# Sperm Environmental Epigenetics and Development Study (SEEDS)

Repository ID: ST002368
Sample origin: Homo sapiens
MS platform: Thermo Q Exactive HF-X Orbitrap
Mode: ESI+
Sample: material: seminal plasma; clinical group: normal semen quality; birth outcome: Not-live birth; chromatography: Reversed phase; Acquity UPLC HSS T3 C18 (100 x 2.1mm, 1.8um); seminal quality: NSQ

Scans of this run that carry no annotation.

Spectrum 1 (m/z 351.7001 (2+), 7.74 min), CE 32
(81.0701 100),(110.0719 86),(315.1960 85),(72.0809 83),(84.0815 83),(333.2102 79),(84.0447 76),(99.0800 65),(118.0866 53),(336.9317 48),(95.0854 48),(322.9564 46),(703.0098 44),(202.8739 42),(270.1587 41),(302.7882 41),(297.1897 41),(102.0552 41),(159.0917 40),(111.0801 40),(296.7803 40),(163.1126 40)

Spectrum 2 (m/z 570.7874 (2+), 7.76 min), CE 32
(561.7823 100),(129.1026 81),(110.0715 63),(86.0965 60),(84.0446 42),(84.0811 36),(562.2793 32),(136.0747 28),(101.0710 23),(262.1406 21),(201.1244 21),(552.7747 20),(570.7819 16),(416.2420 16),(120.0812 15),(185.1645 13),(240.1364 12),(133.0610 11),(102.0547 10),(199.1811 10),(743.8940 9),(398.2341 9)

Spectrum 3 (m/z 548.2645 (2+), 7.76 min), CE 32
(548.2637 100),(110.0714 87),(526.2693 66),(394.2596 46),(526.7727 26),(86.0963 26),(213.0986 23),(278.1758 19),(839.4424 14),(129.1029 14),(84.0808 13),(136.0751 10),(84.0439 10),(811.4431 10),(530.2528 10),(740.3727 8),(376.2454 8),(159.0918 7),(260.1618 7),(488.7567 7),(441.2068 7),(539.2581 6)

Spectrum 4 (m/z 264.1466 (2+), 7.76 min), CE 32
(255.1434 100),(110.0714 36),(246.1412 29),(232.1376 25),(81.0707 22),(255.6404 20),(116.0700 17),(302.8155 16),(222.4377 16),(173.1932 14),(83.2145 14)

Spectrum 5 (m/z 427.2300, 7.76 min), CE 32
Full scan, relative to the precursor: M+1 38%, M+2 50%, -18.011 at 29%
(427.2285 100),(84.0806 3),(84.0442 3),(129.1034 2),(82.9213 2)

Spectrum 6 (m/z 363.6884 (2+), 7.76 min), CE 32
(195.0869 100),(376.1598 66),(110.0712 47),(178.0610 40),(167.0918 36),(136.0754 34),(297.1842 29),(345.6750 28),(122.0712 27),(336.6712 22),(341.1241 19),(315.1978 17),(182.0808 17),(165.0534 16),(81.0696 11),(302.7766 11),(377.1648 10),(150.0673 10),(95.0859 10),(199.1121 10),(93.0683 9),(201.1267 9)

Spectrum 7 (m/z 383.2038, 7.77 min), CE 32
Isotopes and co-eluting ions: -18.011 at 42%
(383.2048 100),(84.0451 3),(85.5787 2),(95.7950 2),(58.5613 2)

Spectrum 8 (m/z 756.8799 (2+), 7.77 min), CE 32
(110.0714 100),(136.0758 53),(129.1024 52),(120.0807 30),(666.3193 29),(929.7318 23),(226.1203 18),(765.3851 17),(930.0833 17),(243.1452 16),(209.0941 15),(161.0912 14),(503.2535 14),(228.1143 12),(176.1176 11),(244.0924 11),(389.2071 11),(967.4371 10),(245.0788 10),(208.1089 10),(967.7813 10),(929.3956 10)

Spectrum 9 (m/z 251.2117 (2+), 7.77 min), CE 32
(206.9803 100),(236.9907 93),(242.6999 87),(188.9701 66),(218.9805 49),(251.2121 39),(84.0806 24),(112.1118 23),(98.9848 19),(100.0999 19),(214.1696 18),(243.2027 18),(216.4654 17),(57.7700 16),(96.9217 15),(352.8246 15),(63.6935 15),(63.7765 15),(55.3606 15),(138.6110 15)

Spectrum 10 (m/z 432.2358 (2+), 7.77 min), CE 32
(432.2341 100),(370.2334 29),(129.1026 18),(84.0809 17),(272.1663 16),(388.2437 16),(84.0446 15),(86.0966 13),(197.1306 12),(110.0717 9),(129.0676 7),(102.0557 7),(426.5341 6),(425.5680 5),(130.0495 5),(415.1882 5),(72.0808 4),(316.1475 4),(139.0742 4),(347.4367 4),(101.0707 4),(81.0703 3)

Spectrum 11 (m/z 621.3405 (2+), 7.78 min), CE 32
(621.3410 100),(129.1023 76),(240.1342 14),(147.0766 13),(234.1083 12),(186.1236 12),(595.3452 9),(130.0500 9),(102.0550 8),(548.2736 7),(419.2247 7),(197.1283 7),(647.3339 6),(577.3331 5),(86.0961 5),(217.0815 4),(694.4136 4),(760.4186 4),(129.0663 3)

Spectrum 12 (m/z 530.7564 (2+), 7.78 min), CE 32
(228.0975 100),(833.4127 77),(522.2463 64),(188.0708 62),(603.3242 59),(200.1026 55),(205.0971 46),(183.0757 43),(141.0659 41),(530.7599 40),(86.0965 40),(732.3640 37),(521.7536 37),(84.0444 31),(513.2371 29),(110.0715 29),(159.0924 28),(834.4205 26),(113.0709 26),(507.2387 25),(522.7444 25),(474.2886 25)

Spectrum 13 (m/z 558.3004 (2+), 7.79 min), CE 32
(133.0608 100),(204.0982 51),(86.0964 48),(187.0712 31),(110.0715 25),(84.0445 17),(185.1648 16),(101.0707 13),(87.0557 12),(136.0752 12),(213.1595 9),(700.3457 9),(813.4272 9),(129.1031 8),(242.1525 8),(231.0978 8),(259.0949 6),(360.1482 6),(120.0814 6),(102.0559 6),(84.0810 6),(171.1142 6)

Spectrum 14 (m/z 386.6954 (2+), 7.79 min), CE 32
(84.0446 100),(86.0964 99),(132.1022 63),(197.1287 58),(101.0708 34),(243.1309 33),(298.1414 30),(257.1178 25),(337.6640 20),(241.1173 19),(129.0654 19),(213.1241 17),(254.1508 16),(156.1016 13),(156.0756 12),(313.1853 11),(242.1523 11),(248.1143 11),(429.5101 10),(501.7640 10),(65.4334 9),(98.7949 9)

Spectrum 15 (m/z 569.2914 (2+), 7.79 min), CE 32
(86.0965 100),(185.1646 62),(110.0715 59),(201.1233 40),(84.0446 36),(120.0809 29),(129.1021 28),(101.0713 26),(84.0808 24),(213.1596 23),(797.3629 21),(925.4158 18),(908.3916 17),(133.0605 17),(102.0547 14),(136.0761 13),(560.2879 12),(454.2091 12),(130.0497 10),(653.5804 9),(926.4148 9),(654.0876 9)

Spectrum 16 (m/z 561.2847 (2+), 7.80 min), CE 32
(86.0965 100),(110.0715 91),(84.0446 68),(129.1026 54),(120.0807 35),(84.0807 34),(201.1251 31),(101.0717 31),(136.0766 30),(156.0773 15),(552.7773 10),(554.9418 10),(132.1021 10),(221.1016 10),(186.0887 10),(231.1143 9),(302.7892 9),(852.1221 9),(217.0876 8),(130.0507 8),(249.6476 8),(81.5108 7)

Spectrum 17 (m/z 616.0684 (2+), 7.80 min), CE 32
(86.0965 100),(110.0716 86),(129.1022 52),(136.0751 35),(120.0812 33),(185.1649 20),(101.0712 19),(745.0566 16),(102.0553 15),(529.2037 15),(745.3831 14),(743.8735 13),(195.0843 13),(685.3279 12),(213.1617 11),(620.7977 11),(800.4336 11),(384.2099 9),(610.3129 9),(694.3559 9),(775.9347 9),(133.0616 9)

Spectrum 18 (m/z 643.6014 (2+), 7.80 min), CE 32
(120.0809 100),(110.0715 78),(129.1024 52),(136.0755 50),(233.1653 35),(694.3602 18),(101.0707 18),(102.0548 16),(771.0487 16),(820.4009 15),(743.8907 15),(694.8559 13),(159.0475 13),(261.1599 12),(161.0922 12),(261.0615 11),(633.3174 11),(770.3888 11),(819.4048 11),(820.0489 11),(116.0706 11),(770.7216 11)

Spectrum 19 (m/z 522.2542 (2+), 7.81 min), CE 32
(760.3844 100),(661.3160 78),(256.1284 56),(532.2734 54),(212.1400 37),(284.1237 29),(761.3879 27),(240.1356 26),(239.1024 20),(201.1236 20),(662.3174 17),(211.1074 17),(229.1185 16),(113.0708 13),(433.2047 13),(183.1127 13),(152.0708 13),(157.0609 13),(87.0554 12),(251.1387 12),(88.0393 11),(416.1801 11)

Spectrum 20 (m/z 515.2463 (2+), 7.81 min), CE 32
(72.0809 100),(532.2728 67),(746.3688 55),(647.3002 53),(256.1284 42),(212.1397 22),(284.1240 21),(239.1023 15),(747.3679 15),(187.1079 14),(533.2749 14),(239.1517 12),(157.0605 12),(240.1364 12),(648.3022 12),(463.2150 10),(416.1769 10),(86.0965 10),(152.0706 10),(88.0393 10),(433.2034 9),(87.0554 9)

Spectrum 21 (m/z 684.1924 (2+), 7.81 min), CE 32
(684.1927 100),(1345.3854 20),(1346.3856 12),(1327.3759 3),(110.0713 3),(1328.3893 2),(171.0297 1),(149.4751 1)

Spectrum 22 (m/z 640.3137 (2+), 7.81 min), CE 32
(640.3157 100),(129.1023 18),(120.0809 17),(110.0716 16),(631.8033 11),(523.7609 9),(136.0757 8),(233.1649 6),(101.0708 5),(631.3163 5),(766.0530 5),(766.3923 5),(632.3062 5),(576.2864 5),(765.7159 4),(102.0546 4),(463.7374 4),(815.0569 3),(524.2562 3),(543.2691 3),(694.3710 3),(622.8098 3)

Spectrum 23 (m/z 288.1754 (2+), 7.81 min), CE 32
(226.6486 100),(249.6513 46),(217.6438 32),(87.0556 32),(227.1516 27),(461.3025 25),(209.1306 20),(250.1544 14),(230.1347 14),(199.1456 13),(240.6465 12),(288.1765 11),(262.1472 11),(231.6388 10),(541.2841 10),(415.2986 9),(99.0074 9),(242.9273 8),(203.6479 7),(84.0811 7),(218.1462 7),(81.0697 7)

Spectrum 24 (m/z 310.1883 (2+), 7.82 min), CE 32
(310.1891 100),(287.1858 88),(278.1805 40),(255.1777 30),(287.6873 26),(110.0713 22),(278.6794 20),(301.1834 18),(264.1832 18),(255.6769 11),(269.1761 7),(301.6850 6),(246.1731 6),(264.6841 6),(156.0778 5),(227.1437 4),(109.0638 4)

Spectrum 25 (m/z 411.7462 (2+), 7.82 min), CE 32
(295.1731 100),(393.2281 52),(294.1676 40),(81.0695 24),(62.0601 22),(249.1673 21),(315.1976 18),(394.2461 17),(379.2685 17),(86.0962 12),(277.1648 11),(99.0805 11),(74.0601 10),(333.2112 8),(110.0719 8),(296.1703 8),(248.1658 8),(82.0733 7),(411.7443 7),(219.1388 7),(302.7693 6),(84.0807 6)

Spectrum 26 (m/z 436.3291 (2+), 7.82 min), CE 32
(519.4258 100),(299.1997 87),(112.1122 72),(317.2111 50),(84.0805 49),(427.3234 46),(129.1391 40),(260.2183 40),(391.2883 29),(520.4319 25),(110.0702 25),(70.0652 23),(81.0698 23),(302.8071 23),(215.8168 17),(86.7425 17),(307.7947 16),(293.9995 16),(98.0952 16)

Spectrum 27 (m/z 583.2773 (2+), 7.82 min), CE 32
(110.0714 100),(86.0965 91),(381.1704 47),(84.0445 33),(572.7652 28),(487.2487 28),(136.0748 24),(437.7143 21),(573.0142 20),(381.6710 19),(102.0552 13),(156.0771 13),(681.3261 12),(101.0711 12),(543.7825 11),(196.0977 11),(84.0811 11),(438.2136 11),(267.1167 11),(761.3284 10),(129.1026 10),(182.0822 10)

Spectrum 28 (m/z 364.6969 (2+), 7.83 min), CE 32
(110.0715 100),(136.0761 62),(195.0880 47),(337.6815 36),(376.1611 31),(346.6842 24),(617.3341 21),(182.0822 18),(299.2018 17),(347.1861 17),(178.0631 16),(338.1845 15),(167.0933 14),(107.0861 13),(323.6809 13),(81.0702 13),(55.0548 13),(165.0548 12),(465.2875 12),(408.2652 11),(91.0547 11),(95.0857 10)

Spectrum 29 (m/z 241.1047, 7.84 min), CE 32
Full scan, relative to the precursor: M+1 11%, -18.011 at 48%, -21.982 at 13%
(241.1041 100),(183.9119 57),(229.0002 25),(227.0213 25),(227.9378 18),(201.9222 14),(223.1589 14),(105.0336 11),(210.9895 8),(188.1196 8),(196.9237 7),(232.1660 5),(203.9426 5),(226.9642 4),(126.9236 4),(84.9961 4)

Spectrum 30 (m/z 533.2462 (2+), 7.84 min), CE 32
(511.2502 100),(511.7517 51),(446.7296 10),(212.1395 8),(110.0711 6),(240.1329 6),(86.0962 5),(120.0807 5),(447.2274 4)

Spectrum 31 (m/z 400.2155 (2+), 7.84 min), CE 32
(249.0999 100),(382.2038 96),(221.1039 94),(430.1713 87),(110.0716 79),(136.0761 60),(391.2082 35),(373.1990 32),(84.0443 32),(248.1144 30),(176.0815 28),(341.6843 26),(275.2000 25),(746.3727 24),(299.1989 24),(107.0854 24),(382.7042 24),(220.1215 23),(93.0690 22),(364.6855 22),(105.0701 21),(391.6995 20)

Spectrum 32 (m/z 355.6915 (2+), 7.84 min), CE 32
(110.0717 100),(136.0762 95),(195.0860 56),(337.6825 37),(376.1644 35),(617.3341 25),(167.0930 22),(338.1885 21),(107.0857 20),(182.0821 19),(86.0964 19),(165.0561 17),(465.2848 15),(299.2007 15),(91.0549 14),(165.0903 14),(346.6906 14),(178.0614 13),(316.6613 13),(323.6860 12),(162.1133 12),(347.1959 12)

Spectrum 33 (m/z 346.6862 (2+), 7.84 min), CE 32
(136.0761 100),(110.0718 97),(195.0872 59),(376.1616 29),(178.0611 28),(197.0811 26),(74.0600 24),(167.0928 24),(408.2587 22),(182.0814 21),(107.0852 20),(617.3301 20),(277.0372 18),(165.0546 18),(337.6743 18),(465.2802 17),(84.0445 16),(461.2908 16),(91.0542 14),(147.1168 14),(299.2021 13),(79.0548 13)

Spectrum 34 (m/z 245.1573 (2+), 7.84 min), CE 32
(183.9128 100),(231.0277 90),(120.0810 69),(236.1512 65),(70.0651 65),(217.9530 45),(113.0343 35),(218.8681 32),(199.9426 32),(213.9587 32),(201.9224 29),(231.9696 23),(213.0274 20),(213.0434 19),(213.0181 19),(114.1023 18),(236.6522 17),(81.0694 17),(302.7762 16),(220.8828 16),(214.1598 16),(164.8997 14)

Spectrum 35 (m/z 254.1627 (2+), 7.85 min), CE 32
(114.1025 100),(240.9390 62),(236.1522 54),(245.1568 46),(127.0751 46),(335.2457 46),(93.0704 46),(331.9127 37),(376.0087 36),(132.0746 33),(76.7362 33),(100.9512 32),(70.7778 30),(62.7925 27)

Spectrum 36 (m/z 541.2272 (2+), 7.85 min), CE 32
(186.1230 100),(519.2313 73),(110.0718 63),(696.3602 53),(705.3746 50),(360.1745 46),(704.3440 30),(84.0810 26),(589.3072 26),(519.7370 24),(84.0443 23),(127.0871 22),(169.0984 21),(381.1868 21),(646.8169 20),(705.8613 19),(129.1021 17),(86.0964 16),(241.1243 16),(300.1604 16),(141.1021 15),(239.1536 15)

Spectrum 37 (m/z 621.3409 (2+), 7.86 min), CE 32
(621.3373 100),(129.1023 67),(110.0714 44),(86.0964 39),(120.0809 25),(136.0757 19),(102.0553 11),(147.0776 11),(186.1233 9),(240.1362 9),(234.1091 8),(130.0503 8),(548.2722 7),(595.3448 6),(195.0869 6),(185.1656 6),(101.0708 6),(714.3049 5),(609.2905 5),(419.2263 5),(201.1234 5),(226.1201 4)

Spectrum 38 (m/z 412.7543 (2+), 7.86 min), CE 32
(74.0601 100),(594.4125 92),(203.1027 85),(394.2337 66),(412.7511 51),(84.0446 49),(86.0965 48),(231.0975 34),(723.4546 31),(140.0707 28),(132.1019 27),(595.4175 26),(185.0924 21),(403.7488 21),(168.0659 19),(481.3215 19),(347.2067 18),(301.1416 18),(435.3176 17),(102.0543 16),(610.3604 14),(395.2380 12)

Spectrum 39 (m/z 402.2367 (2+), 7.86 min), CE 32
(402.2382 100),(84.0809 53),(129.1020 26),(444.2891 23),(130.0862 14),(110.0712 13),(426.2722 12),(147.1135 8),(84.0447 6),(529.3011 5),(393.2314 4),(246.0965 4),(62.6532 4),(76.1588 4),(229.0071 3),(194.5094 3),(57.8709 3)

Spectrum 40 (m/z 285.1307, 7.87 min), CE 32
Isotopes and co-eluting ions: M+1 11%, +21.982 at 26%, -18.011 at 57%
(285.1279 100),(123.0422 40),(197.0796 32),(84.9601 24),(137.0580 16),(211.0954 13)

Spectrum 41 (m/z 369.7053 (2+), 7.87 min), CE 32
(175.1173 100),(360.6947 97),(430.2064 90),(147.1183 87),(228.5966 79),(109.1009 64),(81.0695 63),(135.1170 56),(351.6944 55),(70.0654 52),(459.4579 51),(161.1337 51),(107.0870 49),(121.1014 48),(209.0784 47),(119.0868 46),(133.1029 39),(67.4451 38)

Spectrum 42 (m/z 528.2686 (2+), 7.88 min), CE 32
(110.0715 100),(140.0679 55),(510.3334 55),(136.0761 52),(509.3347 52),(86.0963 44),(84.0443 43),(175.1195 33),(460.2808 33),(129.1030 31),(74.0601 30),(158.0931 30),(84.0802 29),(120.0808 28),(237.1255 20),(90.0548 19),(483.7594 17),(159.0479 16),(660.9276 16),(201.1244 16),(205.0788 16),(473.2376 15)

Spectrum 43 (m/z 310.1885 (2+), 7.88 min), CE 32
(287.1864 100),(110.0711 87),(278.1800 83),(169.0617 73),(160.0561 47),(255.1769 45),(156.0774 44),(287.6895 38),(263.8993 33),(93.0702 33),(296.9180 31),(264.8748 30),(131.0517 27),(70.7689 25),(216.9235 25),(121.1028 23),(124.0333 21)

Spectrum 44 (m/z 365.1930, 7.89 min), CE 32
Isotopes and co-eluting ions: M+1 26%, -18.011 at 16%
(365.1935 100),(347.1823 3),(110.0707 1),(136.0761 1),(195.0879 1)

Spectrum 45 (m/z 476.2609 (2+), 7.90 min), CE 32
(173.1288 100),(751.4088 26),(86.0966 26),(129.1022 26),(110.0719 20),(201.1245 20),(101.0713 17),(432.2371 16),(84.0812 14),(207.1127 11),(84.0443 10),(87.0560 9),(360.1600 8),(74.0602 7),(458.2376 7),(342.1505 7),(203.1015 7),(363.1612 6),(642.2652 6),(737.4514 6),(70.0658 5),(235.1098 5)

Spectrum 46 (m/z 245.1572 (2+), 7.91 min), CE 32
(120.0810 100),(70.0652 79),(183.9128 45),(236.1503 35),(217.1323 22),(154.0728 21),(231.0385 20),(217.9525 20),(227.1435 19),(113.0339 19),(218.8676 18),(131.0851 15),(199.9428 15),(213.9576 14),(98.0596 14),(199.1468 13),(201.9222 12),(114.1026 12),(220.8823 12),(143.0856 10),(227.1857 10),(117.0694 9)

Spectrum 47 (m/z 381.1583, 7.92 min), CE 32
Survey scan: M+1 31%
(381.1586 100),(363.1489 39),(345.1396 10),(327.1227 5),(319.1203 3),(197.0479 2),(195.0316 2),(110.0707 2),(215.0607 2),(309.1086 2),(307.9247 2)

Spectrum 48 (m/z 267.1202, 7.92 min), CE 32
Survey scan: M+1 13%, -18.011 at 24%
(193.0833 100),(81.0698 61),(258.1657 45),(243.9198 28)

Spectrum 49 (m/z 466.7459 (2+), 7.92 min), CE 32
(351.1909 100),(288.1594 40),(203.1037 36),(159.0916 35),(81.0699 33),(702.3925 29),(74.0602 29),(235.1555 28),(449.2632 22),(72.0807 21),(231.0976 18),(118.0866 18),(87.0550 18),(420.2798 16),(70.0650 16),(130.0656 16),(306.1727 15),(140.0712 15),(99.0803 15),(516.2441 14),(270.1482 14),(334.1612 13)

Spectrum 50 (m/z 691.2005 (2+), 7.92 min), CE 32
(691.1970 100),(1359.3928 22),(1360.3857 14),(110.0714 14),(129.1024 5),(120.0809 4),(201.1232 3),(136.0764 3),(101.0708 3),(744.3914 3),(274.0909 2),(132.1015 1),(1060.6694 1),(876.7949 1),(802.4366 1),(223.1086 1),(138.0537 1),(279.7467 1),(130.0483 1),(112.1130 1),(205.5160 1),(126.0539 1)

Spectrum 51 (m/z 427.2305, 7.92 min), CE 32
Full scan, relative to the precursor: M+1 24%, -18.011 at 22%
(427.2277 100),(409.1900 11),(171.7844 4),(189.5673 3),(55.4111 3),(51.0495 3),(70.1614 3)

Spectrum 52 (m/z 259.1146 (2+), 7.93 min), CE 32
(218.8695 100),(212.9461 84),(244.9305 79),(127.0494 62),(81.0698 61),(84.9594 53),(217.1229 36),(220.8834 34),(99.0802 32),(302.7957 31),(227.0606 29),(78.1152 29),(213.9628 27),(103.0193 23),(75.9315 23)

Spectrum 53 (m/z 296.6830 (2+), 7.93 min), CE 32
(299.0616 100),(281.0506 20),(283.0304 18),(241.6737 8),(265.0204 7),(84.0445 7),(287.6787 6),(130.0504 6),(255.6694 5),(84.0808 5),(278.6707 4)

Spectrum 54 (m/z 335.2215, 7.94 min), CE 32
(261.0597 100),(299.2025 51),(317.2092 48),(174.9729 36),(159.0472 27),(310.9058 22),(84.0810 21),(54.9405 20),(159.1180 20)

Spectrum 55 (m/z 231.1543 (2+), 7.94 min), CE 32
(222.1485 100),(213.1434 64),(84.0807 61),(217.0327 49),(199.0239 27),(183.9122 26),(222.6505 25),(203.0169 23),(192.1200 19),(81.0697 18),(84.9595 18),(105.0333 17),(198.9837 17),(213.6452 16),(199.1467 15),(200.1533 14),(185.0063 14),(131.0840 13),(188.9262 13),(109.0637 12),(171.1162 12),(180.1227 12)

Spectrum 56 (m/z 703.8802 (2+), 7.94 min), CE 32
(136.0757 100),(235.1441 88),(263.1389 55),(703.8871 45),(129.1024 38),(110.0715 33),(903.4822 27),(1144.6208 25),(332.1940 24),(120.0809 23),(572.8109 16),(242.1489 16),(1031.5387 14),(231.0972 12),(101.0711 12),(261.1546 11),(276.1360 11),(1145.5891 11),(126.0552 11),(131.1173 10),(147.1126 10),(201.1234 10)

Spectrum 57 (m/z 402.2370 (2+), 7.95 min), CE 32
(84.0807 100),(129.1012 85),(110.0719 67),(444.2897 57),(616.3641 47),(219.4267 42),(70.9775 39),(206.4104 39)

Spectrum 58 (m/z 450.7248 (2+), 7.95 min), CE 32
(432.2750 100),(334.2030 63),(72.0809 51),(403.2330 41),(316.1933 33),(320.1873 25),(206.1156 21),(256.1294 21),(518.2643 19),(110.0716 16),(433.2720 15),(613.8004 14),(302.1810 14),(414.2693 13),(81.0693 13),(303.8066 13),(398.7110 13),(84.0803 12),(68.6979 11),(75.7128 11)

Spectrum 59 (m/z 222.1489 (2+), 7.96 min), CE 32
(225.0430 100),(227.0221 9),(207.0321 6),(213.1419 6),(84.0809 6),(222.1516 4)

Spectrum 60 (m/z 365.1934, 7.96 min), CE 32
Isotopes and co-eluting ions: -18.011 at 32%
(365.1982 100),(347.1804 9),(336.9383 8),(110.0712 6),(333.1023 5),(218.8686 5),(203.9613 4),(315.0915 4),(273.7519 4),(84.1208 4)

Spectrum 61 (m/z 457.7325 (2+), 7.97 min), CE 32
(72.0809 100),(631.3404 69),(532.2733 52),(403.2301 36),(256.1291 34),(440.2120 20),(405.7007 18),(212.1399 16),(287.1360 16),(201.1242 16),(632.3442 16),(239.1028 14),(284.1240 14),(422.1956 12),(152.0704 11),(533.2726 11),(211.1085 11),(240.1365 10),(88.0395 10),(251.1391 10),(310.1770 10),(324.1259 10)

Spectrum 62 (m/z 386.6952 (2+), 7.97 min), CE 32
(84.0445 100),(86.0965 86),(197.1288 49),(132.1020 45),(101.0710 38),(243.1313 27),(298.1397 24),(241.1198 23),(254.1496 16),(129.0658 15),(257.1201 14),(169.1349 13),(213.1239 12),(242.1512 12),(248.1156 12),(367.1608 11),(141.0662 10),(156.1021 9),(357.1758 9),(210.0877 8),(385.1715 8),(337.6598 8)

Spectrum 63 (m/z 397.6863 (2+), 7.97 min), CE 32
(86.0965 100),(375.6917 27),(156.1020 25),(84.0443 22),(132.1019 21),(554.2529 17),(637.2920 16),(319.1486 14),(213.1237 13),(441.1679 13),(379.2666 12),(112.1121 11),(197.1295 11),(524.2108 11),(367.1800 10),(101.0716 10),(619.2822 10),(611.2768 9),(169.1338 8),(376.1902 8),(396.1535 8),(591.2839 8)
